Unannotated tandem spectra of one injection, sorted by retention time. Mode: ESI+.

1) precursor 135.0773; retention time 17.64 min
mass	norm. int. [%]
89.061	100
61.031	29
135.081	18
107.086	6

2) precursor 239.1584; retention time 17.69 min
mass	norm. int. [%]
221.152	100
239.158	80
193.158	15
175.146	8
193.043	5
197.077	5
203.144	4
165.088	4
165.016	4
221.085	3

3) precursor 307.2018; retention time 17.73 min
mass	norm. int. [%]
307.203	100
217.141	35
219.156	34
265.197	17
251.137	9
247.185	9
289.249	8
289.192	6
233.123	6
245.168	5
214.252	4
271.247	3
187.091	3
191.139	3
149.077	3
181.121	3
237.163	2
289.270	2

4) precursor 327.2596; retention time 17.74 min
mass	norm. int. [%]
327.263	100
270.242	98
281.258	15
224.238	9
256.226	8
168.173	6
174.988	5
281.056	4

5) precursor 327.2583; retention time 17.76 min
mass	norm. int. [%]
270.240	100
256.227	17
281.261	17
168.176	12
174.988	8
309.217	7
214.180	6
224.232	5
163.148	5
309.305	5
202.109	4
281.164	4
253.190	3

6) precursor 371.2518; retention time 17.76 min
mass	norm. int. [%]
355.070	100
266.998	57
371.256	16
73.048	7
353.250	4
285.012	3
268.980	3

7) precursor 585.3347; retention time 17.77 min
mass	norm. int. [%]
585.338	100
216.123	47
371.216	37
324.215	6
202.105	5
123.116	3
242.136	3
298.195	3
416.228	3
538.318	3

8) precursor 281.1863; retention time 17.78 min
mass	norm. int. [%]
281.188	100
235.178	79
263.166	25
122.095	16
136.112	16
265.020	10
235.060	8
263.188	7
151.030	6
235.142	6
149.025	5
233.137	5
207.088	5
225.111	4
179.088	4
263.125	3
263.248	3
263.114	3

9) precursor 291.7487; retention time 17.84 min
mass	norm. int. [%]
234.017	100
188.984	96
188.012	65
244.264	62
158.972	40
218.994	20
232.145	20
158.982	18
175.979	17
274.086	17
160.985	17
264.198	17
147.950	16
192.010	15
273.291	13
206.994	13
227.885	11
204.015	10

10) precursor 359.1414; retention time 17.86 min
mass	norm. int. [%]
271.265	100
91.054	84
304.285	82
272.259	41
204.160	40
332.286	38
286.275	38
229.217	31
323.028	30
176.124	28
260.214	26
323.008	25
190.138	22
313.144	22
232.189	21
218.175	20
359.137	17
144.135	16

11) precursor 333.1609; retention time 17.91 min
mass	norm. int. [%]
234.149	100
184.096	99
137.096	31
97.029	19
153.091	14
128.034	14
119.086	12
333.165	11
188.141	10
269.136	8
109.103	7
297.227	6
287.089	5
316.149	5
316.139	5
79.057	5
59.051	4
315.179	4

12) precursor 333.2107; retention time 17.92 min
mass	norm. int. [%]
184.096	100
234.149	91
333.215	52
137.096	39
153.091	21
97.029	19
128.034	12
119.085	12
79.055	8
316.145	5
188.141	5
269.135	4
315.194	4
115.039	3
166.085	3
109.101	3
86.061	3
149.083	3

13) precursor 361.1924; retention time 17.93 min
mass	norm. int. [%]
361.188	100
343.220	15
271.282	14
343.272	9
273.134	9
315.227	8
325.167	7
315.158	7
202.104	7
325.245	7
283.180	7
227.959	7
320.151	6
213.084	6
315.174	5
320.030	5
343.153	5
187.151	4

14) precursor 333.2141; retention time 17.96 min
mass	norm. int. [%]
184.096	100
234.148	60
137.095	36
333.217	24
153.091	22
97.029	17
119.085	12
271.282	11
128.033	11
79.055	8
316.137	6
109.100	5
269.137	4
166.084	4
86.061	4
59.051	4
315.199	4
95.086	3

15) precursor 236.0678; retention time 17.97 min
mass	norm. int. [%]
180.105	100
218.110	97
218.195	89
179.097	69
218.124	64
166.087	63
190.982	36
177.991	34
218.152	34
159.980	33
161.956	29
217.138	25
174.137	23
219.050	17
190.011	16
177.981	15
162.141	15
120.083	13

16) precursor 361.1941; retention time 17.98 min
mass	norm. int. [%]
361.195	100
271.293	50
271.273	40
273.132	32
343.228	28
273.151	20
270.277	20
325.133	16
315.169	16
232.064	14
151.111	11
315.185	11
279.233	10
202.100	9
253.196	5

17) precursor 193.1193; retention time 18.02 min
mass	norm. int. [%]
193.120	100
137.059	20
175.097	3
175.147	2
137.128	1
118.943	1
119.085	1
57.072	1

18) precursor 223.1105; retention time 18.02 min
mass	norm. int. [%]
205.102	100
207.033	41
177.072	18
177.054	11
149.024	8
205.158	6
139.041	5
187.152	3

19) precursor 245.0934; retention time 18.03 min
mass	norm. int. [%]
245.094	100
187.027	15
157.051	14
157.119	11
199.202	10
139.111	9
227.108	9
158.978	7
158.971	6
163.060	5
157.031	4
204.010	4
128.947	4
199.170	4
169.092	4
143.007	3
140.962	3
171.965	3

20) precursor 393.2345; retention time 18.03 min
mass	norm. int. [%]
237.156	100
181.094	70
281.115	53
263.099	48
337.179	26
393.232	21
289.090	18
219.180	18
332.327	17
219.167	16
319.167	13
149.058	12
337.164	10
357.192	10
205.121	9
133.058	8
115.045	8
107.046	7

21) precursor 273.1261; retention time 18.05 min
mass	norm. int. [%]
273.127	100
255.211	15
255.120	8
255.098	6
214.082	4
255.159	3
190.989	2
199.164	2
143.957	2
213.123	1
162.150	1
157.035	1
171.122	1
213.157	1

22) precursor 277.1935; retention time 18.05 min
mass	norm. int. [%]
217.138	100
219.156	58
117.075	36
259.161	18
241.193	8
259.195	6
75.029	6
173.024	6
231.095	5
91.049	5
189.112	5
93.035	5
185.134	5
259.173	5
179.098	5
145.100	4
133.101	4
181.119	4

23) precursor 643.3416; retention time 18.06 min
mass	norm. int. [%]
643.340	100
216.123	46
429.215	20
429.238	13
474.237	7
123.114	5
298.213	4
260.130	3
382.246	3
176.097	3
242.126	3
159.069	3
455.254	3
382.215	2
298.192	2

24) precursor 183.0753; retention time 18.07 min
mass	norm. int. [%]
141.958	100
155.046	52
127.015	35
155.065	29
137.964	25
137.059	19
105.035	19
97.969	19
98.986	17
109.020	12
141.933	11
138.972	9
174.072	8
80.988	7
109.098	6
137.018	6
136.930	6
127.047	4

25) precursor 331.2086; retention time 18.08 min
mass	norm. int. [%]
171.103	100
313.208	34
125.096	24
313.180	15
143.099	12
273.130	10
313.258	10
97.103	9
86.099	9
285.162	9
303.184	7
314.179	6
243.030	5
127.037	5
153.087	5
187.153	5
313.026	5
295.199	4

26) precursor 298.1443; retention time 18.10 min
mass	norm. int. [%]
282.050	100
280.235	12
280.188	7
281.051	7
298.144	6
281.177	6
263.162	6
280.160	5
257.084	4
263.178	3

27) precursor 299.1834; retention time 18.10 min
mass	norm. int. [%]
283.046	100
281.053	53
231.132	40
216.128	35
283.071	27
281.228	27
281.242	27
211.165	19
281.125	18
253.105	17
187.013	14
281.169	13
253.135	13
245.167	12
221.161	12
239.153	8
202.112	8
192.129	7

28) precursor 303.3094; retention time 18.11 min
mass	norm. int. [%]
285.221	100
215.175	65
147.120	57
243.156	55
285.122	55
197.090	52
257.203	47
157.036	47
149.134	43
227.135	40
175.145	39
269.005	39
257.141	38
257.250	38
257.039	38
249.134	37
245.148	37
239.159	37

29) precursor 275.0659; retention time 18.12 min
mass	norm. int. [%]
275.067	100
188.983	4
234.013	4
229.148	3
187.029	3
229.008	3
188.013	3
190.027	2
158.980	2
158.968	2
215.027	2
257.140	2
160.993	2
175.974	2
257.085	2
257.194	2
186.994	2
215.187	2

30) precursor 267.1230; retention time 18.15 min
mass	norm. int. [%]
221.156	100
267.122	83
219.141	74
121.065	63
249.185	50
225.107	40
249.135	30
249.167	25
147.068	24
247.176	21
179.059	17
221.085	17
123.003	17
179.045	14
231.126	14
221.131	13
239.196	13
218.144	13

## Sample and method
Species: Aspergillus sydowii
MS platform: TripleTOF 5600
Study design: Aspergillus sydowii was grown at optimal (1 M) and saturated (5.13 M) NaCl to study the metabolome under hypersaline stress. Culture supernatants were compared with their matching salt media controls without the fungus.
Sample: time: 4 days; treatment: 1 M NaCl (optimal); material: culture supernatant; strain: EXF-12860; method: TripleTOF 5600+ positive, Phenyl-Hexyl nanoLC
Data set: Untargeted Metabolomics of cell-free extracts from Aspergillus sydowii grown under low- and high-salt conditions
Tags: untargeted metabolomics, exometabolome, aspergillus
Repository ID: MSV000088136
